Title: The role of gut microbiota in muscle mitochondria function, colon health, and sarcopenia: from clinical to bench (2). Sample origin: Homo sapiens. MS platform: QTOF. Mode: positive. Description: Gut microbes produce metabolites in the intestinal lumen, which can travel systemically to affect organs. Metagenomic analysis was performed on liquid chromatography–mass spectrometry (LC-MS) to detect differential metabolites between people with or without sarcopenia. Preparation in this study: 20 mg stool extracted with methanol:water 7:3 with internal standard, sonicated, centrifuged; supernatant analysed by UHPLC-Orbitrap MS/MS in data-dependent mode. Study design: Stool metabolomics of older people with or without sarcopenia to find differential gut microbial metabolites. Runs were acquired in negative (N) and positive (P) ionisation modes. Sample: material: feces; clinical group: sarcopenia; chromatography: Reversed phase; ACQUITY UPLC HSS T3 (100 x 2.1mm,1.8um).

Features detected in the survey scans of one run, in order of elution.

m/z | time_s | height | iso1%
267.096 | 112 | 3.0e2 | -
151.061 | 113 | 1.3e3 | -
197.092 | 113 | 1.3e3 | -
154.073 | 113 | 9.7e2 | -
80.050 | 113 | 6.5e2 | -
559.256 | 113 | 5.9e2 | -
217.038 | 113 | 5.5e2 | -
180.089 | 113 | 4.9e2 | -
194.068 | 113 | 4.6e2 | -
139.086 | 113 | 4.6e2 | -
210.112 | 113 | 4.5e2 | -
347.172 | 113 | 4.2e2 | -
108.045 | 113 | 8.3e2 | -
214.094 | 113 | 7.4e2 | -
400.146 | 113 | 5.9e2 | -
203.058 | 113 | 4.9e2 | -
283.127 | 113 | 4.7e2 | -
137.070 | 113 | 4.7e2 | -
304.186 | 113 | 4.1e2 | -
334.162 | 113 | 4.1e2 | -
189.992 | 113 | 3.7e2 | -
318.164 | 113 | 3.6e2 | -
346.196 | 113 | 3.5e2 | -
191.022 | 113 | 3.4e2 | -
265.079 | 113 | 3.3e2 | -
348.178 | 113 | 3.0e2 | -
145.169 | 113 | 2.9e2 | -
243.133 | 114 | 1.8e3 | -
183.112 | 114 | 9.0e2 | -
256.119 | 114 | 5.2e2 | -
223.107 | 114 | 5.0e2 | -
362.191 | 114 | 4.4e2 | -
54.987 | 114 | 2.4e2 | -
227.102 | 114 | 1.1e3 | -
209.101 | 114 | 5.6e2 | -
111.984 | 114 | 4.5e2 | -
237.087 | 114 | 3.7e2 | -
409.197 | 114 | 3.7e2 | -
251.101 | 114 | 3.3e2 | -
99.979 | 115 | 1.1e3 | -
